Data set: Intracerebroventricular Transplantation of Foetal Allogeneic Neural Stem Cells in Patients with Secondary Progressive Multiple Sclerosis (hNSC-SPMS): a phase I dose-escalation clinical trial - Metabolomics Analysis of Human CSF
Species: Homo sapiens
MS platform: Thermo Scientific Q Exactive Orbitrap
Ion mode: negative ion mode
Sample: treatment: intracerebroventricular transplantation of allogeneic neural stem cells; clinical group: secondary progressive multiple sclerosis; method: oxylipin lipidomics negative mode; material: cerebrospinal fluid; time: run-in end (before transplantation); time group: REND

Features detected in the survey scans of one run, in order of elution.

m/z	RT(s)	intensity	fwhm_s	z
584.7325	48	1.1e5	6	-
525.7082	48	8.9e4	4	-
586.7297	48	8.3e4	4	-
170.8468	48	7.1e4	3	-
114.9328	48	7.1e4	5	-
465.7525	48	6.0e4	4	-
585.6643	48	6.0e4	3	-
352.7832	48	5.5e4	4	-
340.7121	48	5.1e4	3	-
297.9186	48	5.0e4	3	-
182.9491	48	4.9e4	2	-
412.8534	48	4.8e4	3	-
435.0449	48	4.2e4	3	-
223.9177	48	4.1e4	12	-
211.0008	48	3.2e4	3	-
147.9372	48	1.7e5	5	-
168.8313	48	1.2e5	5	-
386.8776	48	1.2e5	4	-
466.8179	48	9.9e4	4	-
528.7707	48	8.7e4	4	-
453.7842	48	8.5e4	4	-
467.7496	48	8.5e4	3	-
373.8174	48	7.2e4	5	-
470.8119	48	6.8e4	4	-
446.8331	48	4.6e4	3	-
156.9148	48	4.4e4	3	-
330.8012	48	4.3e4	4	-
444.8364	48	4.1e4	2	-
350.7859	48	3.9e4	4	-
640.6942	48	3.7e4	2	-
353.8583	49	2.3e5	5	-
351.8613	49	2.2e5	5	-
200.0987	49	1.7e5	4	-
468.8150	49	1.3e5	4	-
319.8785	49	7.3e4	4	-
274.1045	49	6.2e4	5	-
149.9343	49	6.2e4	4	-
169.8333	49	6.1e4	3	-
107.9057	49	5.2e4	3	-
236.8657	49	4.4e4	4	-
410.7429	49	4.1e4	3	-
161.0540	49	4.0e4	2	-
171.8305	49	3.9e4	3	-
179.8411	49	3.0e5	5	-
237.9150	49	1.3e5	11	-
350.9009	49	1.3e5	4	-
182.9064	49	1.1e5	5	-
181.8381	49	1.1e5	5	-
277.9127	49	1.1e5	9	-
388.8745	49	1.0e5	5	-
455.7811	49	9.0e4	5	-
395.8250	49	8.8e4	5	-
355.8552	49	8.6e4	4	-
352.8979	49	8.2e4	5	-
397.8222	49	7.4e4	5	-
294.8244	49	7.0e4	5	-
199.5122	49	6.5e4	3	-
293.8769	49	5.8e4	4	-
375.8142	49	5.7e4	5	-
338.7149	49	5.2e4	4	-
216.8551	49	4.7e4	2	-
313.8893	49	4.6e4	4	-
399.8193	49	3.8e4	2	-
197.5198	49	1.4e5	3	-
195.5272	49	1.1e5	2	-
317.8557	49	1.0e5	5	-
207.9227	49	7.9e4	14	-
251.8634	49	7.2e4	3	-
253.8605	49	6.1e4	3	-
339.8635	49	5.4e4	4	-
457.7779	49	3.6e4	3	-
228.9647	49	2.6e4	3	-
315.8587	50	1.4e5	6	-
337.8668	50	8.1e4	5	-
184.9034	50	6.4e4	5	-
292.8275	50	5.8e4	5	-
165.8427	50	4.7e4	3	-
212.8862	50	4.0e4	3	-
143.8640	50	3.4e4	3	-
373.8431	50	3.2e4	3	-
199.1335	50	2.6e4	3	-
177.8439	50	3.0e5	5	-
161.8489	50	1.5e5	4	-
163.8458	50	1.3e5	4	-
275.9575	50	1.3e5	7	-
154.9177	50	8.6e4	6	-
159.8776	50	8.4e4	5	-
217.8655	50	6.5e4	4	-
359.8489	50	6.2e4	10	-
141.8670	50	5.7e4	5	-
361.8458	50	3.8e4	9	-
623.9550	50	3.4e4	2	-
411.8171	50	2.7e4	2	-
173.1174	50	2.1e4	2	-
209.8333	50	1.2e5	4	-
234.8686	50	6.2e4	6	-
286.8616	50	4.2e4	2	-
288.8588	50	3.7e4	2	-
142.8748	50	3.6e4	3	-
280.8268	50	3.2e4	3	-
220.8138	50	2.4e4	2	-
123.8767	51	6.0e4	7	-
161.8747	51	4.7e4	4	-
220.8708	51	3.7e4	2	-
241.7932	51	3.7e4	4	-
218.8738	51	3.6e4	3	-
228.9027	51	2.9e4	2	-
184.9434	51	2.6e4	2	-
104.9525	51	2.2e4	2	-
146.9295	51	2.1e4	2	-
159.8592	51	5.6e4	5	-
126.8798	51	5.2e4	2	-
215.8682	51	4.4e4	2	-
585.9815	51	3.4e4	2	-
128.8769	51	3.1e4	2	-
587.9781	51	2.8e4	2	-
357.9244	51	2.6e4	2	-
170.8701	51	2.6e4	2	-
465.1103	51	2.0e4	2	-
132.9663	52	8.1e4	2	-
199.8730	52	5.5e4	2	-
221.8341	52	3.5e4	3	-
341.9294	52	3.9e4	2	-
217.9516	52	4.9e4	2	-
365.1359	53	3.2e5	2	-
129.0183	53	3.0e5	3	-
325.0658	53	2.9e5	2	-
173.0086	53	2.9e5	3	-
151.0253	53	2.9e5	1	-
130.0499	53	2.9e5	2	-
242.0672	53	2.8e5	2	-
215.8862	53	2.7e5	5	-
185.9934	53	2.7e5	2	-
178.9198	53	2.5e5	5	-
260.0779	53	2.4e5	2	-
245.9834	53	2.4e5	2	-
180.0660	53	2.3e5	2	-
240.0493	53	2.3e5	1	-
132.8668	53	2.0e5	7	-
243.9682	53	1.9e5	2	-
119.0338	53	1.8e5	7	-
202.0719	53	1.8e5	2	-
267.0738	53	1.8e5	1	-
551.1487	53	1.7e5	2	1
103.9190	53	1.7e5	41	-
457.9410	53	1.7e5	3	-
203.0139	53	1.6e5	3	-
187.9773	53	1.6e5	1	-
133.0495	53	1.6e5	1	-
243.0625	53	1.5e5	2	-
123.9010	53	1.4e5	3	-
160.0608	53	1.4e5	2	-
282.0599	53	1.4e5	2	-
313.0525	53	1.3e5	2	-
466.9694	53	1.3e5	1	-
279.0395	53	1.3e5	1	-
213.0015	53	1.3e5	7	-
124.8900	53	1.3e5	13	-
187.0218	53	1.2e5	3	-
261.0415	53	1.2e5	2	-
325.0158	53	1.2e5	3	-
208.9830	53	1.2e5	3	-
432.9848	53	1.1e5	2	-
479.9228	53	1.1e5	3	-
257.0760	53	1.1e5	3	-
134.8641	53	1.1e5	9	-
218.1033	53	1.1e5	1	-
289.9736	53	1.0e5	2	-
205.0350	53	1.0e5	2	-
235.9736	53	9.1e4	2	-
187.9906	53	8.5e4	2	-
303.0339	53	8.3e4	2	-
232.9759	53	8.3e4	1	-
435.9586	53	8.2e4	5	-
467.9588	53	8.1e4	2	-
381.0399	53	8.1e4	2	-
440.0596	53	8.0e4	1	-
173.9619	53	7.9e4	2	-
201.9930	53	7.0e4	2	-
142.0500	53	6.5e4	4	-
405.0290	53	6.5e4	3	-
383.0244	53	6.4e4	2	-
263.0090	53	6.3e4	3	-
144.0657	53	6.3e4	3	-
432.1265	53	6.3e4	2	-
510.8522	53	6.2e4	15	-
311.9557	53	6.1e4	2	-
252.9799	53	5.9e4	3	-
537.8817	53	5.5e4	4	-
169.0611	53	5.2e4	66	-
353.9502	53	5.1e4	2	-
237.0076	53	5.1e4	4	-
136.8623	53	4.9e4	10	-
116.0342	53	4.8e4	7	-
237.0022	53	4.6e4	2	-
347.8853	53	4.4e4	1	-
427.0110	53	4.3e4	2	-
332.9610	53	3.8e4	5	-
169.8986	53	3.5e4	4	-
413.9041	53	2.7e5	3	-
130.0863	53	2.4e5	3	-
276.0856	53	1.5e5	1	-
369.9609	53	1.5e5	3	-
230.0129	53	1.3e5	2	-
222.0302	53	1.2e5	3	-
258.9970	53	1.2e5	2	-
292.9429	53	1.1e5	3	-
171.9462	53	1.1e5	3	-
371.0108	53	1.1e5	2	-
347.9790	53	1.1e5	2	-
316.9559	53	8.8e4	3	-
227.9048	53	8.6e4	3	-
335.9608	53	8.0e4	4	-
326.9843	53	8.0e4	3	-
415.9009	53	7.9e4	3	-
180.9168	53	7.3e4	5	-
145.9662	53	7.0e4	39	-
178.0616	53	6.9e4	9	-
258.9586	53	6.6e4	2	-
217.8835	53	6.5e4	10	-
269.9423	53	6.5e4	3	-
423.9330	53	6.4e4	8	-
155.9507	53	6.4e4	4	-
318.9528	53	6.2e4	3	-
294.9400	53	6.1e4	2	-
327.0679	53	6.0e4	1	-
269.0883	53	5.9e4	2	-
257.9001	53	5.9e4	9	-
229.9020	53	5.8e4	4	-
473.8595	53	5.3e4	4	-
250.9757	53	5.3e4	5	-
192.9169	53	5.1e4	8	-
117.0180	53	4.9e4	6	-
143.9506	53	4.6e4	12	-
141.0296	53	4.4e4	10	-
247.0439	53	4.3e4	2	-
376.9115	53	4.3e4	2	-
286.9348	53	4.2e4	5	-
384.9426	53	4.1e4	2	-
199.0221	53	3.8e4	2	-
267.9445	53	3.7e4	3	-
269.0262	53	3.7e4	3	-
166.9485	53	3.7e4	4	-
188.0569	53	3.6e4	6	-
271.9397	53	3.5e4	1	-
148.9668	53	3.3e4	4	-
229.0692	54	2.5e5	5	-
162.9950	54	1.5e5	3	-
177.0221	54	1.1e5	3	-
471.8628	54	8.2e4	3	-
204.9413	54	7.8e4	3	-
322.8564	54	7.2e4	3	-
113.0344	54	7.0e4	29	-
183.9152	54	6.1e4	5	-
320.8594	54	5.9e4	3	-
193.0727	54	5.6e4	7	-
192.9356	54	5.5e4	3	-
262.9006	54	4.8e4	3	-
427.9197	54	4.7e4	4	-
207.0884	54	4.6e4	32	-
206.9384	54	4.6e4	3	-
264.8978	54	4.3e4	3	-
272.9296	54	4.1e4	6	-
222.9991	54	3.7e4	4	-
324.8536	54	3.6e4	3	-
190.0618	54	3.5e4	9	-
144.9665	54	2.8e4	12	-
177.0398	54	2.8e4	19	-
127.0502	54	1.8e5	68	-
181.9181	54	1.6e5	7	-
154.9274	54	1.0e5	18	-
134.0461	54	5.4e4	73	-
173.0460	54	5.2e4	7	-
149.0348	54	4.1e4	9	-
195.9339	54	4.0e4	5	-
231.0887	54	3.5e4	23	-
397.8225	54	3.2e4	2	-
236.8659	54	2.8e4	3	-
125.0345	54	1.8e5	35	-
121.0396	54	1.6e5	65	-
171.0267	54	1.6e5	60	-
162.0665	54	1.3e5	65	-
166.0615	54	9.9e4	21	-
180.0772	54	7.5e4	64	-
112.0392	54	6.4e4	110	-
123.0189	54	6.0e4	20	-
198.9244	54	5.5e4	5	-
120.8984	54	4.6e4	8	-
330.8883	54	4.1e4	5	-
144.8688	54	3.7e4	5	-
243.0846	54	3.4e4	3	-
172.0509	54	3.3e4	22	-
182.9164	54	3.3e4	3	-
183.0671	54	3.2e4	5	-
162.8416	55	1.7e5	5	-
164.8387	55	1.7e5	4	-
227.0536	55	1.2e5	3	-
172.9981	55	1.1e5	3	-
108.0191	55	8.9e4	65	-
116.0242	55	7.7e4	28	-
180.9203	55	6.8e4	7	-
166.8349	55	6.5e4	5	-
176.0460	55	4.1e4	6	-
363.8809	55	3.8e4	21	-
162.0481	55	3.8e4	25	-
130.8675	55	3.5e4	13	-
224.9991	55	3.5e4	6	-
125.8914	55	3.3e4	7	-
340.9168	55	3.2e4	2	-
137.0458	55	3.1e4	4	-
111.0188	55	7.6e4	23	-
219.0885	55	4.6e4	26	-
218.8739	55	3.0e4	3	-
161.9613	55	1.5e5	43	-
134.8937	55	1.4e5	11	-
245.9469	55	1.3e5	40	-
187.0620	55	8.1e4	8	-
183.0269	55	5.8e4	3	-
205.0727	55	5.3e4	7	-
282.9583	55	5.1e4	9	-
292.9871	55	4.4e4	14	-
151.0605	55	3.9e4	28	-
350.9456	55	3.7e4	6	-
199.0622	55	3.2e4	5	-
131.8753	55	3.0e4	8	-
210.9503	55	2.9e4	7	-
148.0507	56	3.1e5	25	-
136.0506	56	2.5e5	21	-
175.0619	56	1.3e5	9	-
139.0503	56	1.1e5	63	-
189.0777	56	1.0e5	23	-
152.0457	56	9.1e4	7	-
119.0239	56	9.0e4	23	-
208.9532	56	8.2e4	15	-
128.8704	56	6.0e4	13	-
129.8782	56	4.8e4	12	-
216.0889	56	4.7e4	9	-
126.8799	56	4.6e4	13	-
120.0192	56	3.8e4	25	-
228.9029	56	3.7e4	4	-
198.0783	56	3.4e4	5	-
148.9488	56	3.2e4	24	-
158.0353	56	3.1e4	4	-
203.0568	56	2.8e4	3	-
204.0891	56	2.7e4	3	-
134.0350	56	2.5e5	26	-
122.0349	56	2.5e5	21	-
163.0618	56	2.0e5	8	-
133.0397	56	1.4e5	66	-
107.0238	56	1.3e5	29	-
107.0351	56	1.2e5	25	-
137.0347	56	1.1e5	9	-
118.0399	56	9.6e4	28	-
140.0456	56	9.2e4	23	-
177.0775	56	8.7e4	65	-
174.0666	56	7.6e4	66	-
238.9318	56	5.7e4	15	-
104.9526	56	5.3e4	18	-
110.0235	56	4.7e4	62	-
325.8879	56	4.5e4	14	-
154.8976	56	4.2e4	14	-
191.0568	56	4.2e4	7	-
114.0185	56	3.9e4	63	-
214.0732	56	3.9e4	6	-
195.1134	56	3.6e4	79	-
228.0891	56	3.6e4	5	-
110.0428	56	3.4e4	67	-
135.0191	56	3.4e4	3	-
239.0094	56	3.4e4	2	-
369.8778	56	2.8e4	8	-
181.0723	56	2.7e4	3	-
181.0501	57	2.0e5	4	-
145.0512	57	1.6e5	8	-
110.0347	57	1.2e5	64	-
149.0461	57	8.9e4	10	-
146.0351	57	7.1e4	9	-
156.0559	57	5.3e4	25	-
150.0300	57	4.8e4	7	-
155.0454	57	4.8e4	10	-
126.0298	57	4.6e4	25	-
138.0299	57	4.4e4	9	-
196.0615	57	3.0e4	3	-
213.0779	57	2.8e4	3	-
174.0779	57	2.7e4	3	-
208.0726	57	2.5e4	3	-
175.0137	57	1.7e5	5	-
151.0504	57	1.3e5	68	-
185.0426	57	1.2e5	5	-
160.0509	57	9.7e4	9	-
164.0458	57	8.0e4	7	-
201.0775	57	6.5e4	22	-
177.0108	57	6.4e4	5	-
127.8725	57	5.6e4	11	-
383.9767	57	5.0e4	5	-
142.0402	57	4.6e4	9	-
128.8770	57	3.4e4	11	-
190.0730	57	3.4e4	7	-
142.9953	57	3.1e4	3	-
131.0352	57	1.3e5	6	-
104.9268	57	6.6e4	49	-
